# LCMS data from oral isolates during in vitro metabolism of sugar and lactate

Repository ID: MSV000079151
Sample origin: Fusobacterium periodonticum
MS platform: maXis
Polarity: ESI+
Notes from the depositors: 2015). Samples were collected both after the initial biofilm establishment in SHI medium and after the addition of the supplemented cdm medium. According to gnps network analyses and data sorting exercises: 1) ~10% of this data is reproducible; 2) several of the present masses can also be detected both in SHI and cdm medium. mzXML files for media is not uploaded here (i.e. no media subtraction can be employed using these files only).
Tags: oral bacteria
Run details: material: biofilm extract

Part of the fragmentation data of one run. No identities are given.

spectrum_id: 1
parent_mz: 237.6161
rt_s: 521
mz_array: [118.9192, 119.0795, 121.0991, 136.9299, 139.9216, 146.0181, 151.9230, 154.9403, 167.9173, 170.9612, 172.9499, 174.9474, 179.1846, 180.9606, 187.9420, 192.9578, 193.9674, 202.9584, 203.9435, 205.1988, 210.9576, 212.9830, 231.0022]
intensity_array: [100, 21, 18, 91, 15, 14, 12, 63, 19, 21, 26, 24, 26, 26, 20, 42, 22, 25, 21, 11, 23, 14, 23]

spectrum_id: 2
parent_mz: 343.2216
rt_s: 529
mz_array: [137.0666, 140.9145, 158.9269, 161.9798, 163.0784, 178.9556, 184.9419, 214.0299, 216.1051, 230.1168, 240.9592, 243.1297, 263.1248, 263.2346, 277.9821, 280.9299, 282.9516, 285.9861, 300.1137, 301.0004, 303.1970, 303.8939, 306.2856, 320.9107, 323.1894, 325.2104, 333.9357, 337.1511, 341.2027, 341.2343, 343.2253]
intensity_array: [7, 6, 8, 9, 10, 8, 7, 6, 6, 9, 7, 10, 9, 10, 8, 5, 8, 9, 5, 7, 7, 6, 7, 8, 7, 5, 9, 6, 24, 7, 100]

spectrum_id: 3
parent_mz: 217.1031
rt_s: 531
mz_array: [96.9280, 132.0045, 151.9745, 156.8862, 159.9220, 174.9001, 192.9982, 198.1755, 211.0126, 217.1035]
intensity_array: [11, 9, 7, 11, 7, 12, 11, 9, 9, 100]

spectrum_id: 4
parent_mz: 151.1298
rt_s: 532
mz_array: [91.0534, 106.0688, 115.0550, 120.0794, 121.0835, 134.0962, 135.1042, 136.1070, 151.1298]
intensity_array: [3, 2, 2, 10, 3, 34, 100, 18, 22]

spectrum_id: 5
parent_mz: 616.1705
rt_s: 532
mz_array: [109.0297, 163.0708, 165.9220, 188.0839, 197.0536, 262.9312, 289.1552, 313.2765, 333.2015, 347.2161, 349.1434, 368.1680, 373.9646, 407.4981, 429.4402, 434.8890, 444.9670, 445.4318, 453.7834, 474.8813, 517.4153, 532.0078, 532.3139, 532.9539, 533.3306, 535.3871, 555.1652, 557.1646, 562.3290, 574.8584, 580.3283, 581.3167, 584.5088, 598.1660, 598.3315, 616.1763]
intensity_array: [15, 13, 12, 14, 13, 11, 11, 19, 15, 12, 13, 10, 13, 15, 11, 17, 13, 18, 12, 10, 11, 15, 16, 10, 10, 14, 11, 68, 13, 11, 11, 10, 12, 12, 10, 100]

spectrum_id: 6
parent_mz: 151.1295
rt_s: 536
mz_array: [117.0553, 120.0807, 121.0849, 122.0998, 134.0964, 135.1040, 136.1078, 148.1127, 151.1308]
intensity_array: [2, 8, 2, 2, 35, 100, 15, 3, 18]

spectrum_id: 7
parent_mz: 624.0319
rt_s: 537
mz_array: [274.9371, 290.9315, 309.9513, 331.9557, 333.9515, 351.9614, 393.9678, 395.9666, 455.9895, 475.9950, 477.9896, 540.0026, 558.0145, 622.0303, 624.0352]
intensity_array: [3, 2, 2, 4, 2, 3, 4, 3, 5, 4, 5, 11, 3, 100, 2]

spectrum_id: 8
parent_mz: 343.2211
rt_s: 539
mz_array: [91.0476, 105.0362, 140.1406, 149.1296, 160.0730, 163.0707, 180.9498, 186.9256, 192.9625, 194.9471, 229.1125, 234.8932, 235.0275, 239.9931, 240.2676, 241.8899, 244.0118, 255.1349, 257.9965, 258.8261, 259.0952, 263.0278, 281.2634, 283.8829, 286.3091, 287.1584, 294.8787, 295.9562, 296.2028, 301.1695, 303.2280, 305.2414, 320.6657, 321.9917, 341.2151, 343.2230]
intensity_array: [5, 10, 7, 5, 6, 7, 5, 6, 6, 8, 6, 7, 8, 5, 5, 7, 5, 6, 7, 4, 5, 5, 5, 6, 4, 6, 5, 6, 5, 6, 8, 5, 10, 6, 12, 100]

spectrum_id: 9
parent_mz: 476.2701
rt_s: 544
mz_array: [145.9915, 161.9594, 164.0099, 170.0594, 184.0119, 189.0813, 195.0033, 198.9718, 228.9709, 282.2656, 313.2721, 321.1031, 350.8783, 351.1207, 353.2566, 369.1634, 387.1468, 388.1555, 394.0490, 405.1696, 411.1700, 415.2229, 416.2340, 417.2172, 428.1750, 433.2308, 434.2393, 435.1585, 442.2323, 442.7305, 444.7932, 446.1920, 457.8107, 458.2523, 474.2947, 476.2702]
intensity_array: [6, 5, 6, 5, 5, 5, 10, 5, 5, 5, 13, 5, 6, 11, 6, 7, 5, 8, 6, 12, 7, 9, 5, 5, 12, 32, 8, 5, 6, 9, 5, 7, 5, 5, 10, 100]

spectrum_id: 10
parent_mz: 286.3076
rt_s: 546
mz_array: [118.9216, 120.9348, 136.0595, 136.9284, 145.0648, 145.1008, 147.9144, 149.0907, 154.9432, 172.9505, 173.0964, 174.9447, 189.1608, 192.9555, 193.9618, 198.9747, 199.1487, 203.1711, 210.9720, 211.1469, 219.1731, 224.2225, 225.9872, 227.1736, 228.9830, 229.0040, 233.0241, 244.9173, 253.0727, 254.0995, 256.1420, 259.0054, 261.0079, 269.2256, 284.3246, 286.3093]
intensity_array: [20, 10, 13, 44, 12, 11, 15, 12, 25, 13, 16, 12, 9, 25, 9, 11, 16, 11, 15, 10, 11, 10, 14, 11, 13, 12, 11, 11, 14, 16, 16, 13, 14, 13, 12, 100]

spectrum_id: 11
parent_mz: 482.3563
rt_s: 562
mz_array: [98.9863, 104.1052, 124.9978, 167.9805, 184.0750, 184.1739, 185.9961, 196.9780, 222.1145, 242.9868, 295.1894, 300.9207, 304.9076, 308.2878, 309.2950, 314.2746, 314.8711, 328.0120, 339.2846, 341.3042, 342.2973, 352.3672, 364.8909, 419.2562, 421.2164, 428.5041, 434.2912, 437.6613, 446.2256, 446.9952, 460.8903, 462.2885, 463.3032, 480.3016, 480.3448, 482.3589]
intensity_array: [9, 17, 8, 14, 14, 8, 7, 9, 7, 6, 8, 9, 6, 8, 8, 7, 7, 10, 12, 7, 8, 10, 6, 7, 16, 10, 7, 7, 7, 9, 6, 6, 8, 7, 7, 100]

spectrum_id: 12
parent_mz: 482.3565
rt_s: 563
mz_array: [104.1066, 125.0022, 142.9464, 167.9790, 184.0748, 205.1075, 218.0079, 232.2076, 289.1787, 302.0197, 308.2879, 308.8683, 313.2911, 316.9512, 318.3842, 339.2802, 341.4217, 361.1749, 363.9944, 382.9816, 411.9695, 420.1738, 422.2160, 427.8495, 428.0594, 429.0853, 435.1835, 436.1431, 439.2176, 449.0849, 449.2662, 460.9844, 473.8017, 480.2993, 480.5446, 482.3584]
intensity_array: [53, 11, 8, 19, 52, 9, 10, 9, 9, 14, 23, 12, 12, 10, 10, 27, 11, 13, 13, 11, 10, 9, 10, 9, 13, 16, 11, 18, 19, 9, 14, 14, 9, 10, 12, 100]

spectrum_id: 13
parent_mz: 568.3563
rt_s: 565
mz_array: [128.0715, 128.0872, 146.0813, 147.0829, 161.9620, 164.0928, 179.9847, 241.9519, 244.0647, 264.9648, 277.1730, 289.1797, 294.8651, 316.0519, 345.1164, 381.3087, 423.2309, 446.8567, 462.9779, 470.9124, 472.6805, 476.2425, 482.0204, 482.2668, 492.3344, 494.5405, 495.1736, 505.1256, 512.6681, 516.6232, 520.5208, 523.8771, 525.8696, 530.3380, 566.3534, 568.3583]
intensity_array: [9, 10, 80, 10, 8, 9, 8, 8, 8, 8, 8, 16, 8, 8, 8, 8, 8, 7, 7, 7, 9, 8, 9, 8, 8, 9, 10, 8, 7, 8, 8, 7, 8, 9, 9, 100]

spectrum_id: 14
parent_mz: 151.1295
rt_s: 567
mz_array: [91.0526, 94.0671, 107.0733, 108.0807, 115.0530, 119.0687, 120.0803, 121.0848, 122.0916, 132.0053, 134.0961, 135.1034, 136.1077, 151.1302]
intensity_array: [4, 3, 3, 3, 2, 4, 11, 3, 3, 3, 43, 100, 17, 17]

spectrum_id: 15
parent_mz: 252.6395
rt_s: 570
mz_array: [110.9738, 118.9207, 136.9324, 137.1293, 144.9354, 149.1296, 154.9400, 160.9883, 164.9339, 165.0694, 172.9574, 174.9589, 176.9352, 179.1792, 180.9123, 182.1136, 190.9579, 198.9550, 199.0421, 208.9562, 210.9055, 212.9481, 214.9188, 214.9888, 216.9836, 228.0503, 230.9356]
intensity_array: [18, 73, 100, 22, 14, 17, 59, 12, 12, 14, 12, 16, 14, 18, 12, 19, 15, 18, 23, 14, 15, 15, 11, 18, 18, 16, 16]

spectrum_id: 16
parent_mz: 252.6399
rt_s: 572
mz_array: [107.0961, 111.0787, 112.9894, 118.9201, 120.9239, 122.9135, 127.0039, 136.9308, 137.1326, 138.9299, 151.1561, 154.9412, 158.9320, 161.9393, 168.9298, 172.9498, 173.1305, 175.0606, 177.9214, 186.0424, 190.9677, 191.1829, 192.1810, 194.9332, 195.0917, 202.9074, 210.9649, 223.0827, 226.9547, 233.1913, 251.1357]
intensity_array: [9, 8, 7, 41, 8, 9, 11, 100, 8, 11, 6, 38, 8, 8, 10, 10, 9, 12, 9, 6, 8, 8, 8, 7, 10, 6, 7, 9, 7, 7, 8]

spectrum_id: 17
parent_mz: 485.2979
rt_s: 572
mz_array: [118.9254, 120.9645, 145.9967, 158.0425, 192.9626, 210.9663, 230.9811, 240.8820, 247.0524, 254.9125, 270.9527, 309.9887, 313.2728, 314.2764, 316.3705, 331.9855, 365.3008, 370.0874, 427.0883, 427.2545, 443.2261, 443.4220, 444.1095, 445.2668, 446.2699, 449.2729, 450.6849, 461.2340, 462.2365, 464.2850, 464.7568, 466.2253, 479.2385, 480.2263, 483.3322, 485.3017]
intensity_array: [11, 24, 12, 14, 15, 11, 13, 13, 13, 12, 12, 11, 39, 24, 12, 12, 65, 14, 13, 42, 25, 12, 13, 100, 25, 17, 13, 34, 27, 14, 12, 11, 10, 23, 11, 37]

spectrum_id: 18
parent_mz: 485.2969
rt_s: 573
mz_array: [136.9269, 146.9816, 160.9909, 173.0153, 210.9604, 244.0367, 246.9710, 247.0586, 307.2196, 313.2758, 314.2784, 316.0130, 334.2339, 337.0414, 353.0664, 365.3022, 393.2343, 401.1790, 406.2174, 427.2545, 437.9905, 442.6888, 445.2686, 446.2707, 447.2312, 451.3738, 461.2276, 462.0964, 462.7596, 463.2649, 464.2651, 466.4230, 468.2777, 471.2882, 483.2402, 485.2964]
intensity_array: [14, 13, 12, 16, 13, 11, 12, 13, 12, 41, 12, 13, 14, 14, 12, 29, 12, 13, 12, 49, 12, 17, 100, 20, 12, 13, 20, 13, 12, 13, 12, 13, 14, 14, 14, 13]

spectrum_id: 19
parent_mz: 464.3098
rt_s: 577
mz_array: [98.9813, 105.0311, 120.0218, 124.0163, 136.9316, 140.9146, 142.0261, 150.0864, 155.0114, 156.0100, 171.0004, 179.0036, 182.1889, 224.2346, 254.0078, 292.3006, 293.3029, 297.0154, 310.3108, 311.3160, 327.2991, 364.9788, 396.9927, 399.1091, 419.6848, 421.1906, 423.2892, 441.3209, 445.2093, 446.3069, 447.2980, 448.2337, 448.3167, 449.3215, 462.1650, 464.3120]
intensity_array: [7, 5, 6, 7, 5, 5, 9, 4, 7, 4, 5, 4, 5, 5, 4, 37, 11, 5, 17, 4, 4, 7, 4, 5, 5, 7, 8, 5, 6, 7, 9, 6, 6, 4, 5, 100]

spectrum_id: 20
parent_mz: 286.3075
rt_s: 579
mz_array: [135.0285, 136.9308, 137.1389, 147.1096, 154.9438, 162.9464, 163.0709, 163.9973, 164.9954, 172.9526, 175.1424, 187.1463, 195.1029, 197.1263, 200.8856, 202.9557, 205.0365, 205.9351, 215.1904, 226.9489, 235.1253, 238.1409, 256.0451, 256.1470, 267.1986, 269.2259, 273.0536, 277.0275, 282.9518, 284.2455, 284.3059, 286.3109]
intensity_array: [10, 15, 18, 18, 20, 21, 16, 15, 12, 14, 10, 14, 15, 18, 21, 12, 11, 12, 17, 16, 17, 13, 9, 16, 13, 14, 14, 16, 10, 11, 16, 100]

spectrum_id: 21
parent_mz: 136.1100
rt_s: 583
mz_array: [106.0668, 117.9569, 118.0653, 120.0796, 121.0879, 123.0982, 126.0415, 134.1001, 136.1114]
intensity_array: [14, 6, 11, 31, 38, 10, 9, 17, 100]

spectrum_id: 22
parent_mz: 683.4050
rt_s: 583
mz_array: [102.0646, 134.9985, 211.1369, 213.1022, 251.1642, 322.2349, 341.2082, 342.2122, 343.2299, 344.1487, 345.2375, 365.1348, 365.2113, 365.9223, 366.1382, 367.1454, 410.2655, 412.8142, 429.4485, 457.4833, 457.5471, 486.2201, 493.0062, 507.2707, 530.1092, 558.1048, 567.0643, 601.9786, 615.3632, 615.8471, 620.8690, 626.0484, 635.1191, 644.7956, 680.4681, 683.4078]
intensity_array: [10, 6, 6, 6, 7, 8, 54, 16, 8, 7, 7, 100, 7, 8, 21, 11, 7, 7, 6, 7, 6, 6, 6, 6, 6, 6, 7, 7, 6, 6, 6, 6, 6, 7, 9, 67]

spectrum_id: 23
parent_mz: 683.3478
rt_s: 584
mz_array: [201.1085, 219.0909, 236.9109, 243.1454, 247.2090, 289.0775, 303.9808, 335.2573, 338.1679, 341.2089, 341.2589, 342.2098, 343.2112, 365.1364, 366.1414, 367.1499, 367.3552, 415.1876, 415.8658, 417.7948, 423.9644, 424.8972, 442.7813, 444.4244, 477.7569, 492.3746, 493.8241, 578.8260, 586.3148, 590.1135, 620.8407, 639.8929, 661.3605, 680.4598, 681.3265, 681.4056]
intensity_array: [5, 5, 6, 8, 6, 5, 5, 8, 6, 98, 6, 17, 7, 100, 32, 7, 6, 6, 7, 7, 6, 7, 5, 5, 5, 5, 6, 6, 6, 7, 5, 7, 6, 5, 5, 8]

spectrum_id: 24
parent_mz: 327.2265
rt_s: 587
mz_array: [95.0833, 99.0815, 115.9556, 123.0915, 130.0681, 136.9339, 140.9169, 158.9395, 168.9169, 180.9178, 197.1375, 210.8970, 211.9677, 226.1311, 229.8875, 244.9237, 245.8777, 258.0808, 259.1310, 265.1302, 267.2636, 271.1298, 274.9115, 279.0351, 284.1179, 285.2798, 286.2840, 287.3138, 302.9060, 303.1832, 303.2976, 306.0906, 309.0364, 325.2085, 325.3110, 327.2312]
intensity_array: [10, 9, 10, 12, 11, 13, 11, 10, 12, 10, 13, 9, 12, 9, 11, 12, 15, 12, 8, 10, 13, 8, 11, 10, 11, 18, 15, 19, 10, 10, 8, 12, 10, 23, 8, 100]

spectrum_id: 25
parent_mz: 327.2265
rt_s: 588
mz_array: [107.9650, 109.1012, 118.0459, 121.0093, 128.0557, 130.0665, 151.0363, 161.9900, 187.0291, 188.9502, 190.0131, 202.1258, 203.9094, 204.9595, 234.9330, 237.9443, 252.9494, 255.0714, 267.2961, 279.0849, 281.9215, 285.2764, 286.2999, 287.3103, 289.2432, 299.9620, 302.9787, 303.1797, 303.3079, 307.1989, 311.2164, 325.0526, 325.2177, 325.2823, 325.6557, 327.2304]
intensity_array: [7, 5, 5, 7, 7, 15, 4, 4, 4, 6, 6, 5, 6, 5, 7, 6, 3, 5, 5, 5, 4, 6, 5, 3, 3, 5, 6, 5, 5, 4, 4, 5, 9, 4, 4, 100]

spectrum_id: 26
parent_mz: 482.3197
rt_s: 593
mz_array: [133.9783, 135.0031, 199.0646, 207.9822, 219.0113, 227.0807, 229.8694, 237.1498, 243.9684, 256.9024, 271.0380, 292.8728, 303.2941, 310.3042, 312.3131, 315.8009, 327.8466, 339.2887, 339.9048, 341.3034, 342.3106, 379.9150, 397.8972, 398.9023, 402.1684, 405.2033, 409.4288, 431.9556, 434.1879, 450.7695, 451.9450, 457.2023, 461.2711, 471.2150, 480.5486, 482.3172]
intensity_array: [10, 25, 11, 7, 10, 8, 9, 10, 14, 9, 11, 9, 8, 9, 10, 11, 8, 10, 7, 100, 23, 9, 7, 9, 11, 10, 7, 7, 8, 16, 7, 14, 12, 6, 9, 8]

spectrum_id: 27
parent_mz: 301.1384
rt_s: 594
mz_array: [119.1013, 133.0997, 141.1604, 147.1217, 151.0754, 182.9257, 186.9257, 197.1263, 199.1152, 201.0153, 214.1610, 215.1787, 231.1778, 238.9431, 239.0446, 240.1320, 240.1752, 241.8777, 242.9964, 245.0803, 245.1504, 250.9908, 256.2043, 257.1417, 258.2802, 260.1696, 269.1083, 275.1524, 281.2269, 282.1889, 283.2061, 285.2270, 285.2764, 299.2249, 299.3573, 301.1409]
intensity_array: [10, 16, 12, 16, 9, 12, 11, 12, 10, 10, 12, 12, 14, 17, 12, 11, 10, 13, 11, 22, 11, 12, 10, 12, 11, 10, 13, 11, 12, 10, 11, 12, 11, 12, 10, 100]

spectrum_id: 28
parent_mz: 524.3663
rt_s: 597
mz_array: [98.9864, 104.1062, 125.0022, 130.0874, 162.9539, 166.0665, 173.0782, 183.1195, 183.9419, 184.0732, 185.0766, 239.1308, 240.1382, 245.1604, 258.1105, 258.1415, 270.3176, 275.1425, 293.1419, 294.6978, 302.9302, 316.8557, 341.2978, 342.8690, 375.1201, 386.4560, 405.7844, 412.0303, 415.9055, 461.4848, 480.1261, 491.2974, 507.4140, 522.5915, 522.6368, 524.3728]
intensity_array: [4, 4, 5, 4, 5, 4, 4, 4, 4, 100, 10, 4, 4, 4, 5, 5, 4, 4, 4, 4, 4, 4, 5, 4, 5, 4, 4, 4, 5, 4, 5, 4, 4, 9, 6, 49]

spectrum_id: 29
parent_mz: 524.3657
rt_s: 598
mz_array: [104.1061, 125.0013, 128.1075, 136.9271, 181.0248, 184.0731, 185.0748, 186.0749, 217.8786, 277.0173, 285.8076, 302.1443, 324.8264, 339.2225, 343.2223, 372.1807, 379.1471, 395.9026, 417.0994, 417.3148, 420.9615, 423.0752, 435.8273, 442.1404, 445.8853, 446.9029, 450.5284, 463.4919, 466.2295, 472.7626, 480.2741, 483.1877, 498.1185, 508.3651, 522.5889, 524.3703]
intensity_array: [5, 9, 6, 4, 5, 100, 5, 5, 4, 5, 4, 5, 3, 3, 5, 6, 4, 4, 3, 7, 4, 3, 4, 6, 4, 3, 6, 7, 6, 4, 4, 5, 4, 4, 3, 41]

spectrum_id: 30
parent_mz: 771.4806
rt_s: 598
mz_array: [164.0099, 218.1049, 236.9138, 244.1797, 244.2045, 271.1525, 313.2664, 315.1750, 330.9020, 338.9183, 340.3083, 394.8737, 398.9338, 401.8688, 421.0023, 469.8936, 501.8388, 507.2793, 535.8152, 551.3452, 573.8803, 578.7009, 580.8718, 590.5530, 591.1190, 594.2538, 619.7942, 687.0365, 688.8583, 690.3112, 695.4714, 704.9666, 715.2659, 725.0877, 749.8291, 771.4831]
intensity_array: [10, 13, 15, 12, 11, 17, 14, 14, 12, 14, 18, 22, 13, 10, 11, 11, 12, 11, 12, 10, 11, 11, 17, 14, 13, 15, 18, 13, 14, 11, 14, 16, 13, 10, 10, 100]

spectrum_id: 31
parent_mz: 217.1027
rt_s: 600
mz_array: [124.0227, 134.9775, 138.0773, 149.0129, 164.9415, 168.0565, 170.1035, 174.9921, 182.1055, 188.9199, 191.1476, 197.0702, 217.1035]
intensity_array: [7, 9, 10, 6, 8, 14, 11, 7, 7, 13, 14, 5, 100]

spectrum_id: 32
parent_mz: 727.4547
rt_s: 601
mz_array: [135.0006, 146.9789, 159.0447, 176.0995, 200.9587, 217.0450, 220.9326, 271.0177, 274.8946, 303.1412, 324.9338, 327.2447, 344.9277, 346.8116, 358.0988, 382.8646, 419.1779, 441.2242, 476.6997, 494.9658, 510.1204, 533.8864, 542.4739, 544.2507, 557.5071, 589.5513, 607.1110, 619.1450, 619.2639, 625.8583, 641.9023, 644.9717, 646.8482, 663.0138, 698.2134, 727.4576]
intensity_array: [14, 7, 5, 8, 5, 5, 5, 6, 6, 4, 5, 8, 4, 5, 5, 4, 5, 6, 5, 4, 7, 4, 5, 5, 6, 7, 6, 5, 7, 6, 5, 4, 7, 5, 6, 100]

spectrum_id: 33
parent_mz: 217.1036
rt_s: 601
mz_array: [140.9971, 149.0663, 167.0337, 168.1648, 169.1056, 175.0025, 178.9980, 180.1875, 180.9819, 184.0848, 194.9748, 217.1036]
intensity_array: [6, 11, 11, 9, 5, 8, 7, 10, 7, 8, 6, 100]

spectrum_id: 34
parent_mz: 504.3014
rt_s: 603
mz_array: [107.9691, 111.1185, 135.0006, 136.9291, 145.9965, 158.0999, 173.0990, 199.1290, 215.0821, 218.9227, 232.0984, 236.9596, 261.8574, 269.9575, 293.1757, 308.9416, 327.2303, 335.8657, 341.3095, 342.2957, 350.9006, 355.0322, 358.0837, 361.9089, 427.1950, 443.2532, 455.1488, 458.5561, 461.2584, 462.2631, 471.1108, 480.2565, 483.7957, 487.2953, 501.7984, 504.3010]
intensity_array: [6, 10, 6, 8, 8, 9, 6, 7, 6, 8, 6, 7, 8, 7, 7, 6, 14, 8, 24, 6, 9, 8, 10, 6, 6, 12, 6, 6, 31, 13, 8, 7, 7, 8, 8, 100]

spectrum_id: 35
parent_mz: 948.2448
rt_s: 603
mz_array: [270.9918, 286.1238, 312.3406, 315.1396, 323.1998, 325.2094, 327.2296, 328.2337, 329.2408, 330.2433, 345.2412, 363.2423, 421.2104, 453.9565, 454.9068, 465.2629, 508.9210, 531.7778, 611.2568, 629.7729, 644.0068, 645.0223, 665.6864, 693.0432, 693.2266, 758.2065, 759.0671, 763.1796, 781.2141, 794.7560, 815.1565, 852.2476, 855.1493, 862.1708, 884.9700, 912.7205]
intensity_array: [4, 3, 4, 3, 7, 4, 100, 62, 7, 4, 6, 4, 4, 3, 3, 5, 5, 3, 5, 4, 12, 4, 5, 4, 5, 4, 3, 4, 3, 5, 5, 5, 4, 5, 4, 4]

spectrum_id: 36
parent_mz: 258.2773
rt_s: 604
mz_array: [99.1151, 101.9547, 118.0890, 131.8855, 136.9291, 140.9121, 145.0720, 145.0888, 148.9352, 154.9378, 172.8975, 183.1141, 192.9543, 205.0135, 214.9129, 218.1608, 251.0474, 256.2582, 258.2764]
intensity_array: [10, 7, 10, 11, 12, 7, 8, 4, 7, 9, 7, 8, 9, 6, 6, 9, 6, 5, 100]

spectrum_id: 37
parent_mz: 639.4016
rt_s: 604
mz_array: [138.0540, 226.9487, 245.0980, 246.0898, 264.2738, 272.1595, 325.2158, 327.2298, 336.1760, 337.1042, 338.1091, 339.1947, 350.9007, 354.8561, 375.2047, 388.8422, 391.2043, 436.2734, 453.1555, 465.2416, 483.8441, 488.8475, 490.8429, 506.9028, 509.3074, 526.2119, 553.3002, 554.2697, 561.9900, 566.3011, 582.2012, 587.8284, 591.2835, 594.9720, 637.1465, 639.4072]
intensity_array: [6, 4, 4, 5, 6, 5, 6, 15, 5, 6, 4, 6, 4, 4, 5, 3, 4, 4, 4, 6, 4, 4, 4, 4, 7, 5, 4, 4, 6, 4, 5, 4, 4, 4, 4, 100]

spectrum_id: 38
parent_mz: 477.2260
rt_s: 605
mz_array: [136.9268, 164.9185, 167.0673, 170.9872, 173.0762, 174.0850, 194.1171, 218.9110, 225.8586, 242.2832, 279.3242, 290.0932, 319.8810, 322.1168, 327.2124, 327.2376, 335.3044, 336.9829, 342.3122, 343.1891, 361.3943, 368.9434, 382.1097, 385.9005, 397.8732, 399.2519, 410.0449, 424.2099, 434.1462, 435.7442, 436.8957, 438.4696, 459.2512, 464.1734, 473.0482, 475.3206]
intensity_array: [56, 63, 58, 54, 57, 46, 62, 46, 58, 49, 62, 61, 46, 45, 42, 57, 47, 52, 57, 43, 45, 56, 43, 52, 58, 43, 61, 41, 73, 43, 47, 42, 49, 49, 44, 100]

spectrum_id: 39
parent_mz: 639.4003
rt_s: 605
mz_array: [120.0850, 135.0007, 188.0675, 200.1077, 206.9015, 214.1085, 245.0950, 264.2692, 271.9725, 287.1450, 325.2104, 327.2267, 337.1120, 339.1896, 339.2410, 341.2012, 341.3078, 356.9137, 408.8611, 418.7392, 418.8125, 439.8836, 461.2667, 486.5623, 499.7458, 503.8696, 553.3025, 561.5940, 566.5808, 578.1268, 579.6208, 591.8840, 618.0022, 637.2272, 637.4784, 639.4067]
intensity_array: [3, 5, 4, 5, 3, 5, 4, 4, 5, 3, 4, 10, 4, 4, 3, 4, 4, 3, 4, 3, 4, 4, 3, 5, 4, 3, 4, 5, 4, 4, 4, 3, 3, 4, 3, 100]

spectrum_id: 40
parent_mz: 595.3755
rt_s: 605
mz_array: [155.0717, 198.1082, 200.9560, 230.9418, 243.1301, 259.1081, 261.9542, 273.1093, 289.1687, 312.0103, 325.2356, 327.2284, 331.1702, 340.8888, 345.2386, 361.7654, 376.8833, 385.2363, 412.2768, 434.7977, 457.0363, 465.2934, 467.8253, 487.2650, 489.9176, 493.2094, 503.8071, 507.1316, 509.2765, 511.8484, 530.8103, 556.0988, 579.9275, 587.1389, 593.3452, 595.3777]
intensity_array: [6, 8, 7, 8, 10, 6, 8, 8, 6, 7, 7, 15, 8, 6, 8, 8, 10, 6, 7, 7, 6, 7, 7, 8, 7, 9, 6, 6, 7, 9, 7, 9, 7, 8, 8, 100]
